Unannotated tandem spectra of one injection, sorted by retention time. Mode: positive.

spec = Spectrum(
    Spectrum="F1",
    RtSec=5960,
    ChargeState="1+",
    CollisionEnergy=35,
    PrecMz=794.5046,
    mz=np.array([481.300,503.483,525.710,574.951,597.464,661.273,741.347,759.089,776.562,777.302]),
    rel_int=np.array([0.07,0.11,0.07,0.07,1.00,0.10,0.20,0.35,0.22,0.12])
)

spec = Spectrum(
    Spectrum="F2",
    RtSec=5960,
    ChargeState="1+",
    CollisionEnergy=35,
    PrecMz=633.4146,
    mz=np.array([235.249,336.775,378.075,433.995,493.405,507.172,551.216,615.457,616.499,617.253]),
    rel_int=np.array([0.20,0.17,0.12,0.15,0.56,0.13,0.16,0.17,1.00,0.14])
)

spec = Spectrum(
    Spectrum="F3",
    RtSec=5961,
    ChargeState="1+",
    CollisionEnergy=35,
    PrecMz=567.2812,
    mz=np.array([267.964,365.201,366.205,367.113,368.119,369.093,529.884,530.690,531.307,548.739]),
    rel_int=np.array([0.14,0.47,0.61,1.00,0.36,0.21,0.13,0.86,0.15,0.35])
)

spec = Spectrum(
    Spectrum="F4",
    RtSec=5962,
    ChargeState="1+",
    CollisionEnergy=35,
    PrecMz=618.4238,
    mz=np.array([207.830,284.140,365.137,428.411,446.476,505.356,525.465,544.580,560.825,600.321]),
    rel_int=np.array([0.11,0.09,0.13,0.16,0.11,0.09,0.19,0.14,0.09,1.00])
)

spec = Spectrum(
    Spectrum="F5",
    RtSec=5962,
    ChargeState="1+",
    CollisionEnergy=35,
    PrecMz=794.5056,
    mz=np.array([417.184,598.437,615.749,688.852,707.324,713.511,735.120,759.561,760.403,777.509]),
    rel_int=np.array([0.16,1.00,0.22,0.17,0.24,0.19,0.18,0.36,0.37,0.26])
)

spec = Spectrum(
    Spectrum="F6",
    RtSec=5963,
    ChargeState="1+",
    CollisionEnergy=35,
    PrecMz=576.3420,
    mz=np.array([189.083,191.148,234.999,263.149,264.909,309.095,352.889,365.040,526.435,557.246]),
    rel_int=np.array([0.12,0.10,0.17,0.05,0.19,0.11,0.05,1.00,0.06,0.07])
)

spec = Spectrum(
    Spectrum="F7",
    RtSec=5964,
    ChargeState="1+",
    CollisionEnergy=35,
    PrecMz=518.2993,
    mz=np.array([221.005,232.881,264.968,277.084,309.098,321.122,352.822,482.714,499.969,500.802]),
    rel_int=np.array([0.02,0.08,0.15,0.02,0.09,1.00,0.09,0.51,0.08,0.11])
)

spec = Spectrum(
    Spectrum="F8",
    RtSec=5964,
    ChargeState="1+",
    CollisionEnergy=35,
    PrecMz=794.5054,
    mz=np.array([365.358,366.413,407.396,471.253,579.532,597.996,598.603,625.474,749.748,760.358]),
    rel_int=np.array([0.28,0.25,0.24,0.17,0.46,0.83,1.00,0.61,0.19,0.17])
)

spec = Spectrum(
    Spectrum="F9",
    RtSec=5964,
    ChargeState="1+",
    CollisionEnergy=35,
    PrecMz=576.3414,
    mz=np.array([189.099,191.103,221.053,235.029,264.960,277.095,309.041,365.071,526.626,557.448]),
    rel_int=np.array([0.14,0.22,0.06,0.15,0.20,0.04,0.12,1.00,0.06,0.04])
)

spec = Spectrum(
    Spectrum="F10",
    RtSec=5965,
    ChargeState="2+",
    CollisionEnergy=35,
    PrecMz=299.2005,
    mz=np.array([106.985,215.178,221.958,248.196,249.212,261.084,270.275,278.233,281.198,455.283]),
    rel_int=np.array([0.13,0.11,0.17,0.37,0.24,0.45,0.25,1.00,0.15,0.23])
)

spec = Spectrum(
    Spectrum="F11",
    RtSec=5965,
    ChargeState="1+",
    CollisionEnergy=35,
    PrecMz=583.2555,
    mz=np.array([262.939,270.322,315.189,377.330,395.400,397.430,493.354,548.139,565.485,566.365]),
    rel_int=np.array([0.15,0.14,0.13,0.21,0.15,0.13,0.13,0.13,1.00,0.34])
)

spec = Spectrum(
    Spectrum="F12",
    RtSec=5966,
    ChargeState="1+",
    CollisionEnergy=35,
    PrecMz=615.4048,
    mz=np.array([261.228,311.249,377.277,389.184,429.307,445.376,539.394,557.414,579.266,597.383]),
    rel_int=np.array([0.05,0.04,0.05,0.04,0.19,0.04,0.04,0.19,0.04,1.00])
)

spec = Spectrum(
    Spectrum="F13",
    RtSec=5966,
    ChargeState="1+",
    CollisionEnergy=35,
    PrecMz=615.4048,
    mz=np.array([261.329,307.336,309.317,390.241,430.410,540.366,556.216,557.591,558.533,598.411]),
    rel_int=np.array([0.08,0.05,0.05,0.05,0.10,0.06,0.06,0.10,1.00,0.91])
)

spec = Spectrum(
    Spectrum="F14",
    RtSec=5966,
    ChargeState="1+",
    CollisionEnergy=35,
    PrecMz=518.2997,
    mz=np.array([191.125,232.957,265.066,308.995,321.107,351.025,481.724,482.818,499.127,500.607]),
    rel_int=np.array([0.03,0.03,0.08,0.04,1.00,0.02,0.03,0.44,0.03,0.16])
)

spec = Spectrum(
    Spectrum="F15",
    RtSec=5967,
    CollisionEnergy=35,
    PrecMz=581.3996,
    mz=np.array([195.195,247.269,299.167,335.256,373.410,413.192,505.524,523.443,539.483,563.401]),
    rel_int=np.array([0.08,0.10,0.09,0.11,0.09,0.20,0.14,0.17,0.15,1.00])
)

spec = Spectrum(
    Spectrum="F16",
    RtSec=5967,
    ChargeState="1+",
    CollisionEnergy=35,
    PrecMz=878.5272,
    mz=np.array([463.713,481.116,692.396,717.675,749.966,765.206,814.537,815.362,818.351,860.701]),
    rel_int=np.array([0.71,0.54,0.72,0.67,0.76,0.89,0.71,0.69,1.00,1.00])
)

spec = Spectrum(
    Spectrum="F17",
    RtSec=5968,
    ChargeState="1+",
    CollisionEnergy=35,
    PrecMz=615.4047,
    mz=np.array([261.268,287.278,377.364,389.291,429.291,445.269,497.450,539.500,557.398,597.362]),
    rel_int=np.array([0.05,0.04,0.06,0.05,0.20,0.04,0.04,0.05,0.26,1.00])
)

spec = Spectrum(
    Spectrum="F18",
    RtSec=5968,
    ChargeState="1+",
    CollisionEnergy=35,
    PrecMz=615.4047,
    mz=np.array([275.292,352.387,363.326,390.388,429.407,430.376,540.288,557.424,558.450,598.474]),
    rel_int=np.array([0.07,0.06,0.05,0.06,0.10,0.20,0.05,0.07,0.77,1.00])
)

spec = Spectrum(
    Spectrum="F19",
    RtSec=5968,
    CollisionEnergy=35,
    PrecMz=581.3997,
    mz=np.array([287.190,373.329,395.369,411.441,413.374,481.486,505.428,523.474,539.426,563.481]),
    rel_int=np.array([0.09,0.07,0.08,0.09,0.30,0.12,0.15,0.20,0.11,1.00])
)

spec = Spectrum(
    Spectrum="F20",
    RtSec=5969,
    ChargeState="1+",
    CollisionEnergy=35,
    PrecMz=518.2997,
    mz=np.array([264.994,266.020,310.056,321.055,322.044,353.939,483.138,483.919,500.997,501.870]),
    rel_int=np.array([0.07,0.12,0.09,0.84,1.00,0.10,0.26,0.68,0.11,0.08])
)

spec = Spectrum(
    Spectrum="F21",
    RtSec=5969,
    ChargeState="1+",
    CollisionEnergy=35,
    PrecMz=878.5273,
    mz=np.array([503.246,509.656,565.710,678.982,701.314,748.544,786.316,789.688,817.855,861.274]),
    rel_int=np.array([0.52,0.55,0.35,1.00,0.63,0.85,0.69,0.47,0.50,0.38])
)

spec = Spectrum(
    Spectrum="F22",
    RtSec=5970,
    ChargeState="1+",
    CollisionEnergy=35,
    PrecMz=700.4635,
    mz=np.array([451.119,491.246,503.398,504.376,568.094,648.437,665.338,666.204,682.496,683.499]),
    rel_int=np.array([0.14,0.17,0.27,1.00,0.08,0.98,0.11,0.35,0.17,0.08])
)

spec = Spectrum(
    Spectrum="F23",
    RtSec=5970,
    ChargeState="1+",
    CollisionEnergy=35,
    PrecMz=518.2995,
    mz=np.array([265.091,265.998,310.123,321.052,322.004,353.844,482.986,483.862,501.192,501.898]),
    rel_int=np.array([0.07,0.11,0.10,0.89,1.00,0.08,0.14,0.83,0.06,0.11])
)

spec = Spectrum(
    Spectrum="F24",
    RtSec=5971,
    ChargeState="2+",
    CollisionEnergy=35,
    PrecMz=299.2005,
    mz=np.array([107.077,215.152,222.159,248.153,249.215,261.204,270.152,278.228,443.361,455.257]),
    rel_int=np.array([0.17,0.16,0.25,0.32,0.37,0.52,0.38,1.00,0.13,0.33])
)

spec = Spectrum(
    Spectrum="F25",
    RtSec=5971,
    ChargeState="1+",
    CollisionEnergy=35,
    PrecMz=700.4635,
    mz=np.array([267.170,425.386,451.347,452.389,503.347,504.694,505.458,649.470,684.275,685.449]),
    rel_int=np.array([0.36,0.28,0.29,0.30,0.35,0.67,0.50,1.00,0.37,0.28])
)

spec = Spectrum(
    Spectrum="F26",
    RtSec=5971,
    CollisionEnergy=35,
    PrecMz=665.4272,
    mz=np.array([387.379,395.146,503.288,505.476,507.422,535.375,545.409,611.343,629.536,647.344]),
    rel_int=np.array([0.08,0.21,0.46,0.09,0.09,0.09,0.08,0.11,0.14,1.00])
)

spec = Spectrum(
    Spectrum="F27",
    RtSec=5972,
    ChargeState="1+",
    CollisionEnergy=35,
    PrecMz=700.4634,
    mz=np.array([451.255,486.452,491.324,503.445,504.472,609.263,647.657,648.497,665.749,666.493]),
    rel_int=np.array([0.21,0.10,0.23,0.37,1.00,0.14,0.13,0.61,0.12,0.12])
)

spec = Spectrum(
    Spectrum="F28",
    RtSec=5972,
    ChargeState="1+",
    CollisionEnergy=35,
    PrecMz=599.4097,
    mz=np.array([364.212,378.250,418.357,431.474,524.373,542.484,558.487,564.482,582.490,583.371]),
    rel_int=np.array([0.12,0.11,0.12,0.11,0.12,0.51,0.18,0.18,1.00,0.39])
)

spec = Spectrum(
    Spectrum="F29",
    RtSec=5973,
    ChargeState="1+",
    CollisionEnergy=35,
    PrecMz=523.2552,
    mz=np.array([247.170,298.303,323.030,323.999,433.311,463.201,465.184,487.316,504.613,505.372]),
    rel_int=np.array([0.33,0.91,0.47,0.59,0.43,0.30,0.43,0.76,0.37,1.00])
)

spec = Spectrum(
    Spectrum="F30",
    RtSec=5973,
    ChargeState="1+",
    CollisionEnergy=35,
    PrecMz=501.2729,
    mz=np.array([187.120,212.943,297.083,333.273,383.367,386.157,442.206,457.270,483.334,484.428]),
    rel_int=np.array([0.25,0.36,0.20,0.23,0.25,0.32,0.22,0.40,1.00,0.54])
)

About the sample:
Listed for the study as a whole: Petroselinum crispum, blank sample
Acquired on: LTQ-FT (Thermo Fisher Scientific)
Sample: organism: Petroselinum crispum; tissue: shoot; treatment: greenhouse grown, 34S labeled; cultivar: Paramount
Study: LC-MS analysis of parsley
